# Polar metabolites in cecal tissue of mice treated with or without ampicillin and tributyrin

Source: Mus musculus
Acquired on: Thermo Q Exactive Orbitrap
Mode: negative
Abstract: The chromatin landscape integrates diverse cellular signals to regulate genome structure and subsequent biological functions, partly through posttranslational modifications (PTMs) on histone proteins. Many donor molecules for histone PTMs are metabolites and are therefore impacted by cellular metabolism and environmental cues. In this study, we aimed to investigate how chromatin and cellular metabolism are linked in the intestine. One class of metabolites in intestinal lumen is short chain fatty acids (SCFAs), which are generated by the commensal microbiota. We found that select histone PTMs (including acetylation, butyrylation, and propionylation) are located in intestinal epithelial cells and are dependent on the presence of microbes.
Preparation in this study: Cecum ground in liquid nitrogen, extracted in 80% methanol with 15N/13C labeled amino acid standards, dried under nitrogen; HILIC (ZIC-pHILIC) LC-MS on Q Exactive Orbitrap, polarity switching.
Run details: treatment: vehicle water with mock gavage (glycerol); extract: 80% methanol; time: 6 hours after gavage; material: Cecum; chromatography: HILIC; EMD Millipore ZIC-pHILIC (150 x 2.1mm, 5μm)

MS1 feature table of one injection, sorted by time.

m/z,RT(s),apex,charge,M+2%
126.031,1522,1.3e5,-,-
147.030,1522,3.4e4,-,-
105.019,1522,3.0e4,-,-
61.008,1532,2.8e4,-,-
130.984,1534,1.1e5,-,-
242.944,1534,3.3e4,-,-
240.893,1534,3.3e4,-,-
107.036,1536,4.9e4,-,-
117.019,1538,6.0e4,-,-
115.040,1540,7.9e4,-,-
101.024,1544,1.6e5,-,-
106.041,1544,1.5e5,-,-
122.988,1546,1.0e5,-,-
116.035,1548,7.3e4,-,-
129.056,1552,4.2e4,-,-
61.008,1554,2.8e4,-,-
112.052,1556,9.8e4,-,-
106.993,1556,2.7e4,-,-
117.929,1558,6.8e4,-,-
112.023,1558,6.2e4,-,-
122.988,1560,1.2e5,-,-
106.041,1562,7.8e4,-,-
182.955,1566,2.7e4,-,-
60.977,1568,3.0e4,-,-
250.948,1570,3.4e4,-,-
107.036,1570,2.9e4,-,-
104.035,1572,3.5e4,-,-
146.046,1574,4.9e4,-,-
73.029,1578,8.2e4,-,-
130.051,1578,7.0e4,-,-
92.007,1578,4.8e4,-,-
117.019,1580,5.9e4,-,-
94.993,1582,5.5e4,-,-
150.983,1584,3.0e5,-,-
126.031,1586,1.3e5,-,-
118.051,1586,6.3e4,-,-
278.943,1586,3.5e4,-,-
127.015,1588,6.5e4,-,-
206.973,1594,1.3e5,-,-
200.965,1594,4.7e4,-,-
129.039,1594,4.0e4,-,-
119.035,1594,3.7e4,-,-
226.966,1596,1.2e5,-,-
122.988,1596,1.2e5,-,-
228.959,1596,6.2e4,-,-
256.955,1596,3.7e4,-,-
142.051,1604,4.5e4,-,-
103.040,1614,1.2e5,-,-
73.030,1614,3.9e4,-,-
338.197,1616,6.4e4,1,-
149.994,1618,3.7e4,-,-
73.029,1620,8.6e4,-,-
115.040,1620,8.2e4,-,-
60.977,1620,3.7e4,-,-
101.024,1622,1.4e5,-,-
149.994,1624,5.0e4,-,-
111.000,1626,4.6e4,-,-
125.900,1626,3.5e4,-,-
112.052,1628,1.6e5,-,-
123.902,1628,9.2e4,-,-
90.010,1628,7.6e4,-,-
61.009,1628,3.9e4,-,-
149.994,1630,4.1e4,-,-
75.009,1633,1.2e5,-,-
90.010,1635,7.7e4,-,-
73.030,1637,4.9e4,-,-
581.527,1637,3.2e4,1,-
149.994,1639,3.1e4,-,-
123.902,1641,1.1e5,-,-
60.977,1641,5.5e4,-,-
112.052,1643,2.0e5,-,-
145.052,1645,6.9e4,-,-
89.941,1645,4.3e4,-,-
248.973,1645,3.0e4,-,-
65.014,1645,2.7e4,-,-
61.008,1649,6.2e4,-,-
125.900,1649,3.3e4,-,-
609.558,1649,3.1e4,1,10
95.986,1653,2.7e4,-,-
125.900,1655,3.7e4,-,-
149.994,1657,3.7e4,-,-
172.958,1659,1.1e5,-,-
145.052,1663,5.8e4,-,-
206.929,1663,4.2e4,-,-
125.900,1663,2.8e4,-,-
61.008,1667,5.9e4,-,-
73.030,1669,1.2e5,-,-
190.955,1669,4.0e4,-,-
88.040,1671,2.2e5,-,-
91.030,1675,3.2e4,-,-
114.936,1677,8.5e4,-,-
60.978,1677,6.5e4,-,-
111.009,1677,3.0e4,-,-
60.931,1681,2.8e4,-,-
60.977,1683,8.7e4,-,-
125.900,1683,2.8e4,-,-
112.052,1685,2.7e5,-,-
73.029,1685,1.2e5,-,-
166.936,1685,2.8e4,-,-
149.994,1687,4.6e4,-,-
61.008,1689,1.0e5,-,-
114.936,1689,7.5e4,-,-
60.979,1695,5.6e4,-,-
73.030,1697,1.4e5,-,-
149.994,1697,5.4e4,-,-
65.998,1697,5.2e4,-,-
145.052,1699,1.6e5,-,-
92.026,1699,1.0e5,-,-
136.052,1699,6.7e4,-,-
148.052,1699,5.5e4,-,-
130.041,1699,5.3e4,-,-
65.014,1699,4.4e4,-,-
122.036,1699,4.4e4,-,-
66.010,1699,3.0e4,-,-
114.020,1699,2.8e4,-,-
109.041,1701,2.7e5,-,-
132.057,1701,1.9e5,-,-
91.030,1701,9.8e4,-,-
121.052,1701,9.0e4,-,-
131.036,1701,8.2e4,-,-
120.057,1701,6.7e4,-,-
133.052,1701,6.2e4,-,-
171.068,1701,5.9e4,-,-
150.067,1701,5.8e4,-,-
157.052,1701,5.7e4,-,-
123.056,1701,5.6e4,-,-
90.010,1701,5.4e4,-,-
159.067,1701,5.0e4,-,-
124.052,1701,5.0e4,-,-
186.078,1701,4.7e4,-,-
108.020,1701,4.6e4,-,-
147.068,1701,3.7e4,-,-
96.057,1701,3.6e4,-,-
138.067,1701,3.2e4,-,-
149.047,1701,3.0e4,-,-
135.031,1701,2.9e4,-,-
60.962,1701,2.8e4,-,-
73.030,1703,1.4e5,-,-
116.929,1705,1.7e5,-,-
114.936,1705,5.4e4,-,-
111.009,1705,2.7e4,-,-
61.008,1707,8.7e4,-,-
149.994,1707,4.7e4,-,-
303.233,1707,2.9e4,-,-
61.024,1709,2.8e4,-,-
266.089,1709,2.7e4,-,-
146.046,1713,3.5e4,-,-
74.025,1715,5.4e4,-,-
61.008,1717,1.0e5,-,-
60.931,1717,3.9e4,-,-
61.024,1717,2.8e4,-,-
91.030,1719,4.9e4,-,-
105.046,1719,3.6e4,-,-
138.067,1719,3.1e4,-,-
206.082,1720,2.9e4,-,-
109.041,1724,2.0e5,-,-
73.030,1724,1.6e5,-,-
111.009,1724,3.7e4,-,-
60.977,1726,1.3e5,-,-
60.978,1730,1.1e5,-,-
114.936,1730,6.8e4,-,-
73.030,1732,1.7e5,-,-
61.007,1732,7.1e4,-,-
60.978,1734,1.3e5,-,-
123.981,1734,3.7e4,-,-
60.962,1734,3.1e4,-,-
114.936,1742,6.0e4,-,-
60.931,1742,3.8e4,-,-
61.024,1742,3.7e4,-,-
60.978,1744,1.0e5,-,-
61.008,1746,1.3e5,-,-
91.030,1746,6.6e4,-,-
60.977,1756,1.5e5,-,-
60.962,1756,3.6e4,-,-
73.030,1758,1.3e5,-,-
60.979,1760,4.0e4,-,-
65.014,1762,1.1e5,-,-
68.014,1762,8.9e4,-,-
91.030,1762,7.3e4,-,-
59.014,1762,6.4e4,-,-
66.010,1762,5.6e4,-,-
122.036,1762,4.1e4,-,-
97.041,1762,2.8e4,-,-
60.931,1766,4.6e4,-,-
145.052,1768,1.2e5,-,-
132.057,1768,1.1e5,-,-
91.030,1768,9.3e4,-,-
133.052,1768,5.8e4,-,-
163.062,1768,4.1e4,-,-
96.057,1768,3.3e4,-,-
73.030,1770,1.7e5,-,-
122.036,1770,4.2e4,-,-
111.009,1770,3.8e4,-,-
61.008,1772,1.5e5,-,-
165.019,1774,2.8e4,-,-
114.936,1776,8.1e4,-,-
61.024,1776,3.4e4,-,-
149.994,1778,7.0e4,-,-
61.008,1778,5.8e4,-,-
109.041,1780,3.0e5,-,-
145.052,1780,1.7e5,-,-
61.008,1780,1.4e5,-,-
91.030,1780,1.2e5,-,-
131.036,1780,5.9e4,-,-
114.020,1780,4.4e4,-,-
60.931,1780,3.8e4,-,-
60.962,1780,3.6e4,-,-
97.005,1780,3.0e4,-,-
84.028,1780,3.0e4,-,-
96.057,1780,2.9e4,-,-
60.977,1784,1.4e5,-,-
163.063,1784,3.7e4,-,-
